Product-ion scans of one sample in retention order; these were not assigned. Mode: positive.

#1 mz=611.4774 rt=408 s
LARGE (over 33%):
280.263 318.236 316.224
MEDIUM (8 to 33%):
245.228 263.237 316.281 356.077 296.262 210.186
SMALL (up to 8%):
86.097 570.346 109.103 297.267 147.121 261.217 83.086 252.253 161.130

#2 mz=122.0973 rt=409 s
LARGE (over 33%):
122.095
MEDIUM (8 to 33%):
77.039 106.066 79.054 107.073 120.081
SMALL (up to 8%):
91.051 66.047 53.040 65.041 92.049 41.041 43.054 51.022 42.043 80.049 82.064 81.067

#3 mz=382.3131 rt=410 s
LARGE (over 33%):
318.208
MEDIUM (8 to 33%):
364.217 316.192 314.173
SMALL (up to 8%):
84.959 336.216 133.083 319.212 233.106 89.058 152.036 259.123

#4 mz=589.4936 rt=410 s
LARGE (over 33%):
296.260 294.244 279.229
MEDIUM (8 to 33%):
277.219 572.355 318.232 292.230 440.225 320.263 213.159 318.213 261.163
SMALL (up to 8%):
544.398 86.094 81.073 572.383 319.248 109.104

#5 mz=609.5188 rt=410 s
LARGE (over 33%):
296.256
MEDIUM (8 to 33%):
279.231 280.264 109.101
SMALL (up to 8%):
355.101 280.237 297.258 251.234 245.223 314.354 83.083 319.248 173.126 294.226 314.335 119.085 137.135 81.070

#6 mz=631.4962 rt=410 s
LARGE (over 33%):
318.243 334.221
MEDIUM (8 to 33%):
320.255 336.244 294.252
SMALL (up to 8%):
319.242

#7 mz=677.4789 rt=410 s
LARGE (over 33%):
380.218 631.453 382.228
MEDIUM (8 to 33%):
677.472 334.197 380.280 334.211
SMALL (up to 8%):
334.226 318.240 215.138

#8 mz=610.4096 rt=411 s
LARGE (over 33%):
280.264 296.257
MEDIUM (8 to 33%):
279.231 297.260 245.220 281.054 109.103 318.233 355.070 297.275 263.236 415.041
SMALL (up to 8%):
137.131 245.236 281.265 592.368 316.224 81.075

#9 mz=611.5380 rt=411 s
LARGE (over 33%):
280.265 318.239 316.226
MEDIUM (8 to 33%):
263.239 281.263 245.222 296.262
SMALL (up to 8%):
245.237 149.130 175.146 95.087 147.117 100.113 210.187 135.118 133.101 165.163 327.153

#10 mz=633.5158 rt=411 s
LARGE (over 33%):
320.254 336.251 296.255 336.224
MEDIUM (8 to 33%):
321.260 279.228 280.255 281.279 426.351 318.242
SMALL (up to 8%):
435.285 319.239 109.105 159.114 336.135 111.081 248.173 121.099

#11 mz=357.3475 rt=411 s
LARGE (over 33%):
60.083 280.267
MEDIUM (8 to 33%):
263.242 105.069 245.215 107.084 151.114 245.234 95.087 161.132
SMALL (up to 8%):
41.042 80.054

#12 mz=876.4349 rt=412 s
LARGE (over 33%):
876.447
MEDIUM (8 to 33%):
581.359 579.410 580.354
SMALL (up to 8%):
320.256 163.075 580.328 579.440 325.133 318.239 159.079 581.393 841.376

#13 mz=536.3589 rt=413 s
LARGE (over 33%):
281.051
MEDIUM (8 to 33%):
326.967 221.087 223.171 147.069 415.033 161.135 80.051 135.081 503.107 213.130
SMALL (up to 8%):
107.092 320.232 320.255 145.067 119.086

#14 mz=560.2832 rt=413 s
LARGE (over 33%):
409.163 279.122 179.069 339.127 279.137 234.168 161.058 109.096
MEDIUM (8 to 33%):
215.069 178.061 514.106 430.332 412.340 151.041 307.115 279.112 172.047

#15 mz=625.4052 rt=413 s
LARGE (over 33%):
296.260
MEDIUM (8 to 33%):
280.262 300.178 484.317 199.180 330.175 399.237 227.171 86.097
SMALL (up to 8%):
286.157 279.240 185.163 313.294 161.138 279.223 277.212 227.177 133.068

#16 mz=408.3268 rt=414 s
LARGE (over 33%):
408.331
MEDIUM (8 to 33%):
181.085 107.053 133.065 147.079 163.074
SMALL (up to 8%):
69.071 113.110 159.085 149.027 105.067 135.083 105.075

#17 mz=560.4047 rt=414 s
LARGE (over 33%):
279.125 441.206 339.126 161.065
MEDIUM (8 to 33%):
177.061 179.068 412.359 394.327 311.225 107.047 199.147 430.319 412.330
SMALL (up to 8%):
135.120 178.069 525.143 109.100 414.365

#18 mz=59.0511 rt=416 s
LARGE (over 33%):
43.022
MEDIUM (8 to 33%):
42.013 59.052
SMALL (up to 8%):
44.029 41.043 54.014

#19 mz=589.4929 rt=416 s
LARGE (over 33%):
294.243 296.260
MEDIUM (8 to 33%):
259.191 265.122 318.247 294.260 261.221 203.176
SMALL (up to 8%):
277.216 99.080

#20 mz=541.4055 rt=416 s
LARGE (over 33%):
411.300 524.391 524.375 298.213
MEDIUM (8 to 33%):
246.173 366.279 86.096 227.175 383.311 280.259 366.254
SMALL (up to 8%):
185.125 155.107 225.191 121.102

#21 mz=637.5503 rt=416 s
LARGE (over 33%):
296.257
MEDIUM (8 to 33%):
279.230 307.264 297.255 342.293 137.139 175.122
SMALL (up to 8%):
342.316 341.316 261.216

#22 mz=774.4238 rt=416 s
LARGE (over 33%):
318.242 479.278 296.262
MEDIUM (8 to 33%):
177.092 107.049

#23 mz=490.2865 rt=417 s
LARGE (over 33%):
195.035 116.967
MEDIUM (8 to 33%):
490.291 455.319 318.232
SMALL (up to 8%):
455.339 455.362 105.068

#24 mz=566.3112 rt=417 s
LARGE (over 33%):
566.314 237.137 177.092
MEDIUM (8 to 33%):
280.267 107.047 159.080 163.072 121.064 147.080 105.070 171.077 296.258 189.093 120.082 119.082
SMALL (up to 8%):
131.104 245.226 133.064

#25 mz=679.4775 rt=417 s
LARGE (over 33%):
679.481 661.477 562.401 463.328 382.226 633.503 181.092
MEDIUM (8 to 33%):
350.238 142.159 381.232 453.340 381.243 661.437 350.253 153.102 319.223 318.227 296.247

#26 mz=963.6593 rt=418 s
LARGE (over 33%):
963.651
SMALL (up to 8%):
945.672 847.608 621.435 737.493 708.487 668.279 666.451 734.483 624.424 511.313 440.297 410.328 850.596 737.470 524.390 553.354

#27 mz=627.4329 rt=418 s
LARGE (over 33%):
280.263
MEDIUM (8 to 33%):
263.236 330.166 245.227 330.188 296.257 133.068
SMALL (up to 8%):
297.260 296.266 279.232 95.086

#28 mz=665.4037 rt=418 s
LARGE (over 33%):
435.326 453.331 407.331 177.055 665.413 409.313
MEDIUM (8 to 33%):
319.239 201.160 187.153 350.232 333.295 409.290 647.452 161.138 245.150 471.340 195.061 407.347

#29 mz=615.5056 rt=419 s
LARGE (over 33%):
318.241
MEDIUM (8 to 33%):
320.256 319.246

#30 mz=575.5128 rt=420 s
LARGE (over 33%):
296.260 297.261 280.254 279.232
MEDIUM (8 to 33%):
149.023 280.164 279.163 127.113 205.087 150.027 261.222 169.120 558.365 279.249 133.100 243.212 245.230
SMALL (up to 8%):
57.073

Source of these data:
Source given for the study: unidentified soil organisms
MS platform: TripleTOF 5600
Run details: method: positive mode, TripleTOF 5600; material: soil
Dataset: Nitrogen deposition soil samples
Keywords: untargeted soil metabolomics
Accession: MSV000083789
